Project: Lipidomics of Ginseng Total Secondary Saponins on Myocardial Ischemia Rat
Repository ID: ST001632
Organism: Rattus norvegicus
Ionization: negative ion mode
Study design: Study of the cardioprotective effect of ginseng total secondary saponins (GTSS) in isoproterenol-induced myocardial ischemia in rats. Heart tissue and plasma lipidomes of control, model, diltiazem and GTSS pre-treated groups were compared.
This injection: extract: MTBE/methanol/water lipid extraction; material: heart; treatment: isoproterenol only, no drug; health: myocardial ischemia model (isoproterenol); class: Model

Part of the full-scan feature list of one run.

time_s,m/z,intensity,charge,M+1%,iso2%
547,568.035,2.6e3,-,-,-
547,568.128,2.4e3,2,98,-
547,568.110,2.4e3,2,78,-
547,568.104,2.4e3,2,78,-
547,706.343,2.3e3,-,-,-
547,568.650,2.3e3,-,-,-
547,568.786,2.3e3,2,85,-
547,568.595,2.2e3,-,-,-
547,568.120,2.2e3,-,-,-
547,568.042,2.2e3,-,-,-
547,568.676,2.0e3,-,-,-
547,568.738,2.0e3,2,113,-
547,568.062,1.9e3,2,90,-
547,568.023,1.8e3,-,-,-
547,568.670,1.8e3,-,-,-
547,568.647,1.8e3,-,-,-
547,568.049,1.7e3,2,104,-
547,567.837,1.4e3,3,168,-
547,568.950,1.3e3,-,-,-
548,552.330,4.4e3,-,-,-
548,568.055,2.7e3,2,113,-
548,568.703,2.0e3,3,91,-
549,1139.645,5.0e3,-,-,-
549,960.631,4.3e3,-,-,-
550,714.476,8.7e3,-,-,-
551,501.835,1.1e4,-,-,-
552,610.266,3.9e3,-,-,-
553,962.600,6.2e3,-,-,-
553,530.325,5.6e3,-,-,-
553,564.270,4.9e3,-,-,-
553,684.270,4.2e3,-,-,-
554,987.639,9.2e3,-,-,-
554,966.660,7.3e3,1,80,-
554,791.489,6.2e3,-,-,-
554,565.286,5.8e3,-,-,-
554,716.473,2.8e3,-,-,-
556,1022.567,1.1e4,-,-,-
556,466.299,8.6e3,2,36,-
556,889.556,5.1e3,-,-,-
556,481.295,2.2e3,-,-,-
556,903.536,1.7e3,-,-,-
557,495.289,9.4e3,-,-,-
557,1129.786,6.9e3,1,60,-
557,1029.688,5.6e3,1,85,-
558,1000.661,1.3e4,1,54,-
558,538.314,9.6e3,-,-,-
558,993.541,9.2e3,1,44,-
558,480.301,8.0e3,-,-,-
558,451.786,6.3e3,-,-,-
558,939.640,4.0e3,-,-,-
558,990.604,2.8e3,-,-,-
558,740.453,1.3e3,-,-,-
559,536.260,6.2e3,-,-,-
559,1053.544,2.8e3,-,-,-
559,581.240,2.6e3,-,-,-
560,519.262,1.2e4,-,-,-
560,655.244,6.8e3,-,-,-
560,828.553,6.7e3,-,-,-
560,1008.630,5.7e3,1,50,-
561,715.469,5.7e3,-,-,-
561,918.494,3.3e3,-,-,-
562,958.615,7.3e3,1,49,-
562,624.328,4.4e3,-,-,-
562,805.410,3.9e3,-,-,-
562,723.232,3.6e3,-,-,-
562,987.644,2.2e3,-,-,-
563,574.313,8.6e3,-,-,-
563,568.351,2.6e3,-,-,-
564,661.276,3.5e3,-,-,-
564,736.480,2.3e3,-,-,-
565,806.415,1.4e3,-,-,-
565,849.565,1.1e3,-,-,-
566,554.383,1.2e4,1,26,-
566,622.372,2.4e3,-,-,-
568,473.283,4.4e3,-,-,-
569,730.408,5.7e3,-,-,-
569,602.259,5.6e3,-,-,-
569,776.413,4.8e3,-,-,-
569,564.331,2.1e3,-,-,-
569,627.409,1.5e3,-,-,-
569,452.287,1.2e3,-,-,-
570,477.299,4.5e3,-,-,-
571,464.315,3.7e3,-,-,-
571,838.594,1.7e3,-,-,-
571,506.314,1.0e3,-,-,-
572,620.394,3.2e3,-,-,-
572,601.245,8.8e2,-,-,-
573,466.331,1.1e4,-,-,-
573,534.318,3.5e3,-,-,-
574,667.533,1.2e4,-,-,-
574,540.331,1.3e3,-,-,-
575,650.366,8.1e3,1,34,-
575,564.345,2.0e3,-,-,-
577,532.341,3.9e3,-,-,-
577,530.303,3.7e3,-,-,-
579,588.331,2.3e3,-,-,-
581,623.237,3.8e3,-,-,-
581,630.300,2.1e3,-,-,-
582,562.314,7.5e3,-,-,-
582,627.410,1.5e3,-,-,-
583,918.496,3.0e3,-,-,-
585,465.299,5.9e3,-,-,-
586,855.584,2.8e3,-,-,-
586,939.644,2.2e3,-,-,-
586,724.441,2.0e3,-,-,-
586,533.287,1.6e3,-,-,-
587,966.663,4.1e3,1,53,-
588,426.789,1.3e3,-,-,-
589,587.240,1.9e3,-,-,-
594,728.392,4.8e3,-,-,-
596,712.441,6.4e3,1,50,-
596,624.241,1.2e3,-,-,-
597,610.373,5.7e3,-,-,-
598,740.472,3.2e3,-,-,-
598,601.246,9.5e2,-,-,-
600,712.397,1.1e4,1,49,-
600,603.270,1.7e3,-,-,-
601,681.297,5.3e3,-,-,-
603,664.381,4.2e3,-,-,-
603,624.389,4.0e3,-,-,-
604,742.500,2.1e3,-,-,-
607,508.342,1.0e4,-,-,-
607,576.329,4.0e3,-,-,-
608,622.410,6.4e3,-,-,-
610,792.409,2.5e3,-,-,-
612,854.581,1.1e4,-,-,-
612,828.555,5.0e3,-,-,-
612,774.398,4.6e3,-,-,-
612,966.664,3.9e3,1,63,-
613,533.292,3.6e3,-,-,-
613,601.280,1.7e3,-,-,-
615,534.357,6.9e3,-,-,-
618,826.391,1.0e4,1,50,-
618,748.374,9.0e3,1,46,-
618,790.429,4.4e3,-,-,-
618,603.271,1.8e3,-,-,-
619,844.402,1.2e4,1,48,-
620,766.385,9.3e3,1,40,-
620,793.404,8.7e3,1,38,-
620,730.408,6.2e3,1,42,-
620,815.425,2.7e3,-,-,-
622,601.245,1.1e3,-,-,-
623,774.434,8.4e3,1,51,-
624,728.429,5.5e3,-,-,-
626,455.319,9.8e3,-,-,-
626,939.644,6.4e3,-,-,-
626,966.664,5.9e3,-,-,-
626,904.576,3.6e3,-,-,-
626,838.594,2.9e3,-,-,-
627,457.298,1.3e4,-,-,-
627,791.491,5.2e3,-,-,-
627,918.495,2.8e3,-,-,-
628,996.671,5.5e3,-,-,-
628,580.363,3.1e3,-,-,-
628,805.410,3.0e3,-,-,-
629,524.278,4.9e3,-,-,-
633,760.382,4.0e3,-,-,-
634,744.171,8.1e3,2,79,-
634,744.806,5.4e3,3,107,-
634,745.019,5.1e3,2,125,-
634,745.034,4.9e3,2,142,-
634,745.060,4.8e3,2,94,-
634,745.047,4.7e3,2,120,-
634,745.000,4.5e3,3,208,-
634,743.740,2.9e3,3,147,-
634,743.870,2.1e3,-,-,-
634,743.883,1.9e3,-,-,-
634,743.705,1.8e3,3,208,-
635,954.661,1.4e4,1,77,-
635,758.440,1.4e4,1,34,-
635,980.677,1.3e4,1,69,-
635,744.672,1.1e4,2,48,-
635,744.685,9.6e3,2,70,-
635,745.302,8.6e3,-,-,-
635,1007.696,8.5e3,-,-,-
635,744.719,8.0e3,2,85,-
635,744.150,7.9e3,2,137,-
635,744.692,7.9e3,2,60,-
635,744.712,7.8e3,3,67,-
635,744.792,7.6e3,3,74,-
635,744.766,7.6e3,3,91,-
635,744.726,7.5e3,3,67,-
635,744.739,7.3e3,3,68,-
635,744.753,7.2e3,3,75,-
635,744.117,7.1e3,2,136,-
635,744.064,7.0e3,1,65,-
635,744.772,6.7e3,3,86,-
635,744.746,6.6e3,3,74,-
635,744.157,6.5e3,2,114,-
635,744.177,6.4e3,2,100,-
635,744.023,6.3e3,1,65,-
635,744.086,6.3e3,-,-,-
635,744.137,6.2e3,2,140,-
635,744.732,6.2e3,3,74,-
635,744.799,6.1e3,3,111,-
635,744.786,6.1e3,3,102,-
635,744.144,6.0e3,2,146,-
635,744.993,6.0e3,3,213,-
635,744.812,5.9e3,3,89,-
635,744.873,5.9e3,3,100,-
635,744.853,5.9e3,3,114,-
635,745.040,5.9e3,2,100,-
635,744.833,5.8e3,3,101,-
635,744.050,5.7e3,-,-,-
635,744.093,5.6e3,-,-,-
635,744.826,5.6e3,3,72,-
635,744.819,5.5e3,3,121,-
635,744.839,5.5e3,3,96,-
635,744.779,5.4e3,3,76,-
635,744.037,5.3e3,-,-,-
635,745.014,5.2e3,-,-,-
635,716.393,5.2e3,-,-,-
635,743.843,5.1e3,3,192,-
635,744.010,5.0e3,-,-,-
635,744.759,5.0e3,3,140,-
635,744.123,4.9e3,-,-,-
635,744.073,4.7e3,-,-,-
635,745.007,4.6e3,-,-,-
635,744.846,4.6e3,3,133,-
635,744.866,4.6e3,3,128,-
635,743.991,4.6e3,-,-,-
635,743.977,4.6e3,-,-,-
635,743.418,4.5e3,2,53,-
635,743.820,4.5e3,3,159,-
635,744.879,4.4e3,3,133,-
635,744.987,4.4e3,3,213,-
635,745.107,4.4e3,2,79,-
635,743.877,4.4e3,3,204,-
635,744.017,3.9e3,-,-,-
635,743.957,3.8e3,-,-,-
635,743.971,3.8e3,-,-,-
635,743.930,3.7e3,-,-,-
635,745.691,3.6e3,-,-,-
635,743.916,3.6e3,-,-,-
635,743.644,3.5e3,3,109,-
635,743.896,3.4e3,-,-,-
635,743.718,3.3e3,3,105,-
635,745.709,3.3e3,2,51,-
635,743.890,3.0e3,-,-,-
635,745.643,3.0e3,-,-,-
635,743.793,3.0e3,3,218,-
635,743.828,3.0e3,-,-,-
635,743.936,2.9e3,-,-,-
635,743.777,2.8e3,3,166,-
635,743.965,2.7e3,-,-,-
635,743.756,2.6e3,3,178,-
635,745.702,2.6e3,2,63,-
635,743.690,2.6e3,3,152,-
635,745.684,2.5e3,-,-,-
635,743.813,2.5e3,-,-,-
635,743.523,2.5e3,3,112,-
635,743.601,2.4e3,3,171,-
635,743.769,2.2e3,3,208,-
635,743.655,2.2e3,3,181,-
635,743.803,2.1e3,-,-,-
635,745.762,2.0e3,2,87,-
635,745.782,1.9e3,-,-,-
635,743.573,1.8e3,3,138,-
636,992.603,4.8e3,1,69,-
636,743.950,2.9e3,-,-,-
637,814.419,2.9e3,-,-,-
639,971.508,1.2e4,1,41,-
642,897.491,5.4e3,1,50,-
643,791.491,7.8e3,1,47,-
643,790.429,6.2e3,-,-,-
643,555.312,3.9e3,-,-,-
643,600.390,3.4e3,-,-,-
643,774.433,3.2e3,-,-,-
643,627.409,2.4e3,-,-,-
643,413.279,1.6e3,-,-,-
644,966.662,9.9e3,1,49,-
644,939.642,8.9e3,1,69,30
644,904.575,6.4e3,1,51,-
644,762.514,3.8e3,-,-,-
644,923.448,3.5e3,-,-,-
644,924.417,1.4e3,-,-,-
645,712.433,3.2e3,-,-,-
645,1149.453,1.9e3,-,-,-
646,461.760,2.2e3,2,50,-
646,923.380,1.6e3,3,88,-
646,923.791,9.7e2,-,-,-
647,947.509,1.0e4,1,66,-
647,923.691,1.2e3,-,-,-
648,624.425,4.0e3,-,-,-
648,969.489,2.4e3,-,-,-
648,1030.471,2.1e3,-,-,-
648,931.493,1.7e3,-,-,-
649,1081.466,6.6e3,1,53,-
649,923.724,1.3e3,-,-,-
649,924.337,1.2e3,-,-,-
649,923.775,1.0e3,-,-,-
650,961.463,3.4e3,-,-,-
650,472.744,2.7e3,-,-,-
650,923.739,1.0e3,-,-,-
650,923.815,9.5e2,-,-,-
651,650.441,6.6e3,1,40,-
653,536.373,3.7e3,-,-,-
653,588.331,1.6e3,-,-,-
656,562.389,6.5e3,-,-,-
656,973.524,5.1e3,-,-,-
656,806.414,2.0e3,-,-,-
656,524.279,2.0e3,-,-,-
656,661.276,1.7e3,-,-,-
656,713.401,1.2e3,-,-,-
658,921.491,5.2e3,1,47,-
659,949.523,6.7e3,1,77,-
659,974.528,1.8e3,-,-,-
660,929.474,2.8e3,1,91,-
661,772.455,1.1e4,1,47,-
661,762.426,1.0e4,1,42,-
661,726.450,7.0e3,1,55,-
661,835.454,4.7e3,1,46,-
661,623.237,2.3e3,-,-,-
662,947.506,7.0e3,-,-,-
662,899.508,4.4e3,-,-,-
664,611.380,5.2e3,-,-,-
664,883.453,4.0e3,-,-,-
669,971.508,6.7e3,1,70,-
670,897.491,5.7e3,-,-,-
670,811.454,5.1e3,-,-,-
670,951.538,2.7e3,-,-,-
670,875.598,1.7e3,-,-,-
671,548.378,1.3e3,-,-,-
672,1013.476,1.2e4,1,51,-
672,878.482,6.3e3,-,-,-
672,839.489,5.5e3,-,-,-
672,933.466,4.7e3,1,76,-
672,1081.466,4.0e3,-,-,-
672,762.515,2.8e3,-,-,-
673,966.662,1.4e4,1,52,-
673,939.642,1.2e4,1,66,23
673,742.500,6.8e3,-,-,-
673,815.488,4.7e3,-,-,-
673,571.343,4.1e3,-,-,-
673,895.471,3.7e3,-,-,-
673,413.279,3.1e3,-,-,-
673,950.675,2.6e3,-,-,-
673,924.386,1.1e3,-,-,-
674,859.450,3.5e3,-,-,-
674,923.204,1.0e3,3,261,-
674,923.728,9.5e2,-,-,-
676,925.485,1.6e3,-,-,-
676,923.257,1.3e3,3,161,-
677,909.466,2.9e3,-,-,-
678,862.487,1.4e4,-,-,-
678,579.390,1.0e4,-,-,-
678,714.412,5.7e3,1,41,-
678,442.733,5.7e3,2,48,-
678,943.425,3.3e3,-,-,-
678,864.896,2.2e3,3,86,-
678,864.987,1.9e3,3,94,-
678,862.322,1.9e3,-,-,-
679,863.405,1.4e4,-,-,-
679,864.454,1.3e4,-,-,-
679,864.525,1.0e4,-,-,-
679,864.543,8.7e3,-,-,-
679,863.293,6.6e3,3,105,-
679,863.719,6.1e3,1,57,-
679,864.625,4.7e3,-,-,-
679,864.651,3.9e3,-,-,-
679,863.791,3.8e3,3,79,-
679,863.935,3.5e3,3,107,-
679,864.007,3.3e3,1,63,44
679,864.178,3.2e3,2,110,-
679,863.962,3.0e3,-,-,-
679,864.733,2.9e3,2,66,-
679,864.805,2.5e3,2,76,-
679,864.877,2.3e3,-,-,-
679,864.787,2.2e3,2,80,-
679,862.923,2.1e3,3,222,-
679,862.030,1.7e3,2,92,-
679,865.208,1.6e3,-,-,-
679,862.249,1.6e3,-,-,-
679,924.404,1.2e3,-,-,-
679,861.734,1.1e3,2,118,-
680,863.419,1.4e4,1,54,22
680,863.412,1.3e4,1,57,23
680,863.396,1.2e4,-,-,-
680,863.367,9.6e3,-,-,-
680,863.339,7.5e3,1,61,-
680,864.561,7.1e3,1,36,-
680,864.588,5.8e3,1,42,-
680,863.773,4.9e3,2,77,-
680,863.755,4.6e3,1,57,-
680,864.661,4.5e3,-,-,-
680,863.220,4.4e3,2,108,-
680,863.810,4.3e3,2,91,-
680,863.854,3.9e3,3,83,-
680,863.149,3.7e3,1,82,42
680,863.890,3.3e3,3,103,-
680,864.079,3.3e3,3,229,-
680,864.061,3.1e3,1,70,-
680,431.753,3.1e3,-,-,-
680,863.085,2.9e3,-,-,-
680,864.841,2.8e3,-,-,-
680,949.465,2.8e3,-,-,-
680,864.025,2.7e3,3,177,-
680,865.049,2.3e3,2,119,-
680,864.823,1.9e3,2,97,-
680,865.222,1.9e3,3,146,-
